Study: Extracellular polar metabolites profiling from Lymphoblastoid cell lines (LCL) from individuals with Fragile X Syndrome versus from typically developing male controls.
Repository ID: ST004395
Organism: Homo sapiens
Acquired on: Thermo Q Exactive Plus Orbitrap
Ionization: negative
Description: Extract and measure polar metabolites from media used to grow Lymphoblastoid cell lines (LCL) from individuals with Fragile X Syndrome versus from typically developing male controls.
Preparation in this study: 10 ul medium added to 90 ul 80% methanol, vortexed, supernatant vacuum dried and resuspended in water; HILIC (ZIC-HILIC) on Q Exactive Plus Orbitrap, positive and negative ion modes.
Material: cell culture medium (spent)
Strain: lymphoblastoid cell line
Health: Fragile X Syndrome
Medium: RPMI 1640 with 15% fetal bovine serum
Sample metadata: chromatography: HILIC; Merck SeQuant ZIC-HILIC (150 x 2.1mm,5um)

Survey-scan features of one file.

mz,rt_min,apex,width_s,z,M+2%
146.081,6.43,2.8e5,14,-,-
325.042,6.43,1.2e5,10,-,-
213.000,6.43,9.3e4,13,-,-
89.050,6.43,8.8e4,10,-,-
123.044,6.43,6.6e4,42,-,-
160.892,6.43,6.3e4,76,-,-
89.031,6.43,6.2e4,12,-,-
180.041,6.43,5.9e4,9,-,-
167.057,6.43,5.8e4,39,-,-
192.077,6.43,4.6e4,7,-,-
258.100,6.43,4.5e4,4,-,-
140.034,6.43,4.4e4,6,-,-
126.055,6.43,4.2e4,30,-,-
259.095,6.43,4.2e4,4,-,-
236.004,6.45,1.6e5,15,-,-
214.021,6.45,1.5e5,16,-,-
134.912,6.45,5.2e4,40,-,-
90.932,6.48,2.8e5,69,-,-
85.998,6.50,1.9e5,58,-,-
76.003,6.50,1.3e5,7,-,-
74.992,6.50,1.1e5,17,-,-
251.951,6.50,1.0e5,14,-,-
228.932,6.50,8.1e4,37,-,-
79.029,6.50,7.7e4,6,-,-
94.040,6.50,7.4e4,10,-,-
137.046,6.50,6.2e4,10,-,-
108.032,6.50,5.7e4,10,-,-
126.030,6.50,5.6e4,37,-,-
158.126,6.50,5.5e4,62,-,-
124.039,6.50,5.5e4,14,-,-
112.003,6.50,5.3e4,7,-,-
84.019,6.50,5.1e4,22,-,-
141.029,6.50,5.1e4,14,-,-
187.081,6.50,5.0e4,6,-,-
152.995,6.50,4.7e4,10,-,-
117.045,6.50,4.7e4,6,-,-
115.014,6.52,7.9e4,7,-,-
104.024,6.52,6.7e4,10,-,-
296.074,6.52,5.6e4,14,-,-
168.041,6.52,4.9e4,10,-,-
239.871,6.55,9.2e4,23,-,-
159.893,6.55,6.7e4,59,-,-
154.061,6.55,5.7e4,19,-,-
218.068,6.55,4.9e4,9,-,-
155.045,6.55,4.8e4,12,-,-
172.051,6.55,4.7e4,6,-,-
140.071,6.55,4.6e4,20,-,-
212.057,6.55,4.6e4,7,-,-
238.870,6.57,1.6e5,65,-,-
255.133,6.57,7.4e4,8,-,-
196.010,6.57,4.5e4,17,-,-
272.883,6.60,2.3e5,62,-,-
234.872,6.60,1.4e5,66,-,-
162.959,6.60,1.3e5,45,-,-
242.873,6.60,8.8e4,36,-,-
115.002,6.60,5.9e4,22,-,-
203.057,6.60,5.8e4,16,-,-
201.049,6.60,5.5e4,9,-,-
115.029,6.60,5.4e4,27,-,-
190.001,6.60,5.2e4,13,-,-
235.953,6.60,4.7e4,14,-,-
240.871,6.62,2.2e5,63,-,-
192.911,6.62,1.6e5,65,-,-
237.871,6.62,1.3e5,68,-,-
155.035,6.62,1.2e5,27,-,-
117.019,6.62,1.2e5,7,-,-
237.089,6.62,1.1e5,12,1,-
205.072,6.62,1.0e5,36,-,-
176.057,6.62,8.6e4,10,-,-
122.966,6.62,7.0e4,19,-,-
201.089,6.62,7.0e4,16,-,-
158.054,6.62,6.5e4,12,-,-
197.082,6.62,6.5e4,20,-,-
217.073,6.62,6.5e4,10,-,-
230.068,6.62,6.4e4,6,-,-
220.083,6.62,6.3e4,7,-,-
170.046,6.62,6.2e4,10,-,-
249.089,6.62,6.0e4,4,-,-
147.055,6.62,6.0e4,10,-,-
282.111,6.62,5.8e4,4,-,-
219.088,6.62,5.6e4,6,-,-
144.019,6.62,5.4e4,10,-,-
181.051,6.62,4.4e4,9,-,-
215.068,6.62,4.3e4,7,-,-
137.054,6.62,4.3e4,10,-,-
271.095,6.62,4.2e4,29,-,-
100.984,6.64,9.1e4,81,-,-
236.870,6.64,7.8e4,68,-,-
215.997,6.64,5.0e4,12,-,-
143.915,6.67,1.2e5,58,-,-
187.097,6.67,1.0e5,68,-,-
80.010,6.67,4.7e4,23,-,-
283.078,6.69,1.1e5,30,-,-
149.035,6.69,5.5e4,32,-,-
286.054,6.69,5.0e4,7,-,-
141.029,6.69,4.9e4,11,-,-
78.958,6.69,4.7e4,17,-,-
126.018,6.69,4.6e4,24,-,-
117.020,6.72,1.2e5,7,-,-
177.041,6.72,8.7e4,29,-,-
